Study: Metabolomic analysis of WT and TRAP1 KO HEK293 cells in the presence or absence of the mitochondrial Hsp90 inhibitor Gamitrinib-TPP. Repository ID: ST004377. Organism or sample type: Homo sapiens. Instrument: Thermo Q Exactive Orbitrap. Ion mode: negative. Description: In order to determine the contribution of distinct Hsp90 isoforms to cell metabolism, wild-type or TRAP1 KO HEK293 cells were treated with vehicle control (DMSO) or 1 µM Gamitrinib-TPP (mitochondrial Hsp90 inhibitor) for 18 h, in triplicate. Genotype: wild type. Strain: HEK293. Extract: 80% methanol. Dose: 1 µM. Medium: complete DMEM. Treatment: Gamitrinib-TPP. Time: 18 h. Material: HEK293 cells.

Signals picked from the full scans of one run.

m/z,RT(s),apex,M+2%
82.030,708,4.8e4,-
155.035,708,3.6e4,-
159.103,708,3.5e4,-
135.045,709,1.5e5,-
267.072,709,1.3e5,-
368.063,709,1.3e5,-
266.005,709,1.3e5,-
95.976,709,1.3e5,-
106.041,709,7.2e4,-
216.013,709,4.0e4,-
131.986,709,3.6e4,-
492.083,709,3.3e4,-
158.127,709,3.1e4,-
136.007,709,3.1e4,-
317.040,709,2.7e4,-
217.072,709,2.7e4,-
250.031,711,3.0e5,-
323.047,711,1.2e5,-
345.029,711,8.2e4,-
280.020,711,5.3e4,-
269.941,711,5.1e4,-
766.120,711,4.9e4,-
452.065,711,3.5e4,-
326.109,712,1.3e5,-
132.037,712,9.1e4,-
131.990,712,8.9e4,-
203.056,712,6.9e4,-
189.077,712,6.9e4,-
115.051,712,6.6e4,-
450.173,712,5.9e4,-
283.105,712,4.4e4,-
259.057,712,4.3e4,-
187.061,712,4.3e4,-
272.884,712,4.0e4,-
195.906,712,3.7e4,-
182.044,712,3.6e4,-
204.034,712,3.5e4,-
474.047,712,3.2e4,-
305.996,713,2.7e5,-
194.906,713,2.4e5,-
188.963,713,2.2e5,-
266.940,713,2.0e5,-
287.050,713,1.7e5,-
191.020,713,1.2e5,-
383.973,713,9.9e4,-
154.012,713,8.7e4,-
164.072,713,8.6e4,-
225.987,713,8.0e4,-
189.989,713,6.3e4,-
253.050,713,5.8e4,-
145.014,713,5.7e4,-
97.030,713,4.4e4,-
133.014,713,3.5e4,-
189.041,713,3.2e4,-
382.551,714,3.2e5,-
165.019,714,1.7e5,-
173.045,714,1.4e5,-
78.959,714,1.4e5,-
133.027,714,1.4e5,-
188.046,714,1.2e5,-
130.957,714,1.1e5,-
142.015,714,5.5e4,-
124.992,714,4.9e4,-
251.034,714,3.1e4,-
236.015,715,1.6e5,-
188.123,715,5.6e4,-
312.094,715,5.4e4,-
187.072,715,5.2e4,-
251.989,715,4.8e4,-
165.041,715,4.3e4,-
219.087,715,3.9e4,-
95.980,715,3.1e4,-
232.060,715,3.0e4,-
214.034,717,1.8e5,-
307.151,717,1.3e5,-
332.034,717,1.1e5,-
116.026,717,6.9e4,-
257.176,717,6.3e4,-
318.018,717,6.2e4,-
324.083,717,4.6e4,-
291.049,718,2.5e5,-
136.991,718,1.9e5,-
110.036,718,1.3e5,-
192.988,718,1.1e5,-
210.039,718,9.9e4,-
406.903,718,7.1e4,-
123.057,718,6.6e4,-
132.041,718,5.8e4,-
224.024,718,3.7e4,-
179.063,719,1.3e5,-
179.046,719,9.7e4,-
239.097,719,9.3e4,-
179.069,719,6.3e4,-
269.089,719,6.1e4,-
175.047,719,5.6e4,-
119.025,719,5.3e4,-
256.992,719,4.6e4,-
167.046,719,3.7e4,-
156.002,720,2.8e5,-
222.062,720,2.6e5,-
247.094,720,2.3e5,-
366.109,720,2.2e5,-
490.112,720,1.3e5,-
203.023,720,1.1e5,-
191.056,720,1.0e5,-
463.094,720,9.5e4,-
143.021,720,9.1e4,-
355.042,720,6.4e4,-
362.008,720,5.7e4,-
168.067,720,3.8e4,-
117.031,720,3.8e4,-
213.017,720,3.5e4,-
217.083,722,2.3e5,-
127.001,722,1.9e5,-
156.005,722,1.2e5,-
360.011,722,1.1e5,-
330.081,722,1.0e5,-
189.054,722,1.0e5,-
321.080,722,9.5e4,-
157.006,722,8.9e4,-
202.026,722,7.7e4,-
292.042,722,6.5e4,-
89.007,722,5.5e4,-
438.985,722,5.3e4,-
278.088,722,5.2e4,-
149.024,722,5.0e4,-
270.060,722,4.9e4,-
164.036,722,4.2e4,-
162.041,723,3.0e5,-
243.062,723,2.8e5,-
127.040,723,1.7e5,-
293.010,723,1.0e5,-
325.126,723,7.5e4,-
390.102,723,7.1e4,-
258.982,723,5.7e4,-
293.136,723,4.5e4,-
194.046,723,4.3e4,-
171.050,723,4.3e4,-
362.022,723,4.1e4,-
198.976,723,3.9e4,-
119.039,723,3.0e4,-
111.045,723,2.7e4,-
116.973,724,3.2e5,-
242.052,724,3.1e5,-
124.007,724,2.6e5,-
239.067,724,2.6e5,-
209.934,724,2.5e5,-
270.102,724,1.5e5,-
239.094,724,1.2e5,-
290.088,724,1.2e5,-
125.025,724,1.1e5,-
204.005,724,9.6e4,-
365.032,724,9.3e4,-
277.033,724,9.2e4,-
116.929,724,8.5e4,-
237.125,724,7.8e4,-
217.019,724,5.8e4,-
321.068,724,4.3e4,-
260.981,724,4.1e4,-
350.040,724,4.0e4,-
140.994,724,3.9e4,-
285.027,724,3.5e4,-
179.072,724,2.6e4,-
300.049,725,2.3e5,-
261.059,725,1.2e5,-
244.982,725,1.2e5,-
118.970,725,1.0e5,-
129.092,725,9.9e4,-
284.099,725,5.5e4,-
212.929,725,5.3e4,-
238.093,725,4.1e4,-
158.989,725,4.0e4,-
139.040,725,3.9e4,-
262.955,725,3.9e4,-
312.823,725,2.7e4,-
286.912,727,2.3e5,-
359.120,727,2.2e5,-
144.030,727,1.8e5,-
282.034,727,1.7e5,-
175.061,727,1.7e5,-
305.023,727,1.2e5,-
298.115,727,1.1e5,-
412.084,727,7.9e4,-
256.237,727,6.7e4,-
154.051,727,5.8e4,-
238.994,727,5.7e4,-
410.062,727,5.1e4,-
155.947,727,3.8e4,-
447.036,727,3.4e4,-
166.054,727,3.2e4,-
170.082,727,3.2e4,-
443.010,727,3.0e4,-
156.042,727,2.7e4,-
246.981,728,1.2e5,-
181.009,728,1.1e5,-
288.909,728,1.1e5,-
263.013,728,1.1e5,-
178.973,728,1.1e5,-
147.020,728,9.6e4,-
221.012,728,9.2e4,-
254.961,728,8.5e4,-
292.946,728,6.5e4,-
204.971,728,6.1e4,-
234.976,728,5.9e4,-
174.992,728,5.2e4,-
299.006,728,5.0e4,-
387.027,728,5.0e4,-
345.016,728,4.9e4,-
343.062,728,4.8e4,-
266.088,728,4.6e4,-
138.988,728,3.3e4,-
240.049,728,3.2e4,-
339.200,728,3.2e4,-
128.031,728,3.2e4,-
155.035,728,3.1e4,-
268.902,728,3.1e4,-
218.006,728,3.0e4,-
428.057,728,2.8e4,-
174.955,729,2.1e5,-
233.078,729,1.8e5,-
258.039,729,1.2e5,-
211.931,729,7.9e4,-
101.036,729,6.7e4,-
233.979,729,5.9e4,-
351.070,729,5.7e4,-
274.992,729,5.6e4,-
287.912,729,4.8e4,-
141.011,729,4.5e4,-
328.985,729,4.1e4,-
320.997,729,2.5e4,-
282.958,729,2.5e4,-
173.958,731,3.1e5,-
232.925,731,2.5e5,-
154.948,731,2.5e5,-
175.025,731,1.8e5,-
235.954,731,1.3e5,-
162.023,731,1.0e5,-
336.899,731,6.3e4,-
310.902,731,5.0e4,-
233.924,731,4.6e4,-
165.041,731,4.4e4,-
313.931,731,4.0e4,-
149.061,731,3.4e4,-
111.031,731,3.3e4,-
162.031,731,2.5e4,-
265.083,732,1.0e5,-
335.013,732,1.0e5,-
356.995,732,7.1e4,-
336.964,732,3.7e4,-
319.027,732,2.6e4,-
253.010,733,2.7e5,-
276.932,733,3.3e4,-
268.984,733,2.5e4,-
340.924,734,3.1e4,-
278.026,736,2.0e5,-
196.023,736,1.1e5,-
275.125,736,9.9e4,-
360.029,736,6.7e4,-
294.000,736,5.9e4,-
118.030,736,2.7e4,-
256.044,737,1.8e5,-
425.984,737,1.2e5,-
274.105,737,1.0e5,-
236.992,737,4.5e4,-
190.015,737,4.5e4,-
368.037,737,4.4e4,-
100.986,737,3.8e4,-
232.000,737,3.8e4,-
128.072,737,2.8e4,-
348.006,738,7.7e4,-
71.014,738,7.6e4,-
151.040,738,6.0e4,-
325.045,738,5.8e4,-
134.036,738,5.8e4,-
371.071,738,5.5e4,-
124.052,738,5.0e4,-
98.044,738,4.0e4,-
140.047,738,3.7e4,-
196.073,738,3.3e4,-
259.016,738,3.2e4,-
185.118,738,3.2e4,-
144.981,738,2.7e4,-
207.045,740,1.8e5,-
253.050,740,1.5e5,-
140.012,740,9.3e4,-
237.055,740,6.9e4,-
396.017,740,5.5e4,-
185.057,740,4.9e4,-
127.004,740,4.7e4,-
418.091,740,4.0e4,-
161.036,740,3.3e4,-
133.052,740,2.9e4,-
119.031,740,2.8e4,-
111.045,740,2.5e4,-
182.013,740,2.3e4,-
407.059,741,9.4e4,-
212.963,741,7.9e4,-
260.024,741,5.3e4,-
404.024,741,5.0e4,-
157.034,741,3.6e4,-
309.988,741,3.2e4,-
118.041,741,2.9e4,-
248.984,742,2.7e5,-
346.055,742,2.5e5,-
174.100,742,1.9e5,-
314.014,742,1.9e5,-
393.074,742,1.6e5,-
349.089,742,1.3e5,-
174.028,742,1.2e5,-
385.077,742,9.2e4,-
174.017,742,7.2e4,-
171.041,742,6.8e4,-
476.060,742,6.5e4,-
82.041,742,6.4e4,-
174.059,742,6.2e4,-
91.030,742,4.4e4,-
343.020,742,3.8e4,-
618.100,742,3.6e4,-
219.176,742,3.4e4,-
454.078,743,1.4e5,-
382.042,743,1.3e5,-
174.024,743,5.3e4,-
169.087,743,4.9e4,-
292.019,743,4.9e4,-
84.009,743,3.7e4,-
307.997,743,3.3e4,-
189.052,743,3.3e4,-
313.045,744,1.8e5,-
210.018,744,1.5e5,-
679.175,744,1.3e5,-
887.120,744,7.4e4,-
233.014,744,7.1e4,-
142.026,744,6.6e4,-
134.028,744,6.5e4,-
517.113,744,6.1e4,-
222.059,744,5.0e4,-
643.138,744,4.1e4,-
325.034,744,4.1e4,-
155.009,744,3.8e4,-
288.084,744,3.7e4,-
185.155,744,3.1e4,-
174.103,746,1.1e5,-
173.982,746,1.0e5,-
687.104,746,4.0e4,-
159.103,746,3.5e4,-
463.097,746,3.1e4,-
129.970,746,2.5e4,-
211.026,747,2.9e5,-
654.089,747,2.7e5,-
323.029,747,2.2e5,-
865.137,747,1.4e5,-
465.029,747,1.2e5,-
499.042,747,8.3e4,-
665.120,747,6.1e4,-
501.031,747,5.0e4,-
670.061,747,2.8e4,-
289.995,748,2.0e5,-
259.023,748,1.8e5,-
335.158,748,1.5e5,-
843.155,748,1.4e5,-
676.074,748,1.3e5,-
247.985,748,1.1e5,-
311.977,748,6.0e4,-
344.039,748,5.8e4,-
403.054,748,4.8e4,-
201.017,748,4.3e4,-
293.136,748,4.2e4,-
267.987,748,4.0e4,-
459.021,748,3.9e4,-
152.047,748,3.4e4,-
102.031,748,3.2e4,-
337.001,749,7.6e4,-
448.114,749,7.2e4,-
351.016,749,6.9e4,-
481.031,749,6.3e4,-
327.999,749,3.6e4,-
155.010,749,3.4e4,-
135.045,751,1.7e5,-
326.961,751,1.4e5,-
198.958,751,6.7e4,-
461.972,751,5.3e4,-
401.006,751,4.8e4,-
201.052,751,4.5e4,-
487.011,751,4.2e4,-
289.005,751,4.0e4,-
344.972,751,3.9e4,-
909.100,751,3.5e4,-
120.013,751,3.5e4,-
139.999,751,3.2e4,-
152.002,751,3.2e4,-
95.980,751,2.9e4,-
137.004,751,2.9e4,-
391.059,751,2.7e4,-
365.983,752,1.6e5,-
504.000,752,1.6e5,-
261.109,752,1.6e5,-
247.040,752,1.6e5,-
383.994,752,1.3e5,-
179.014,752,1.3e5,-
269.942,752,1.2e5,-
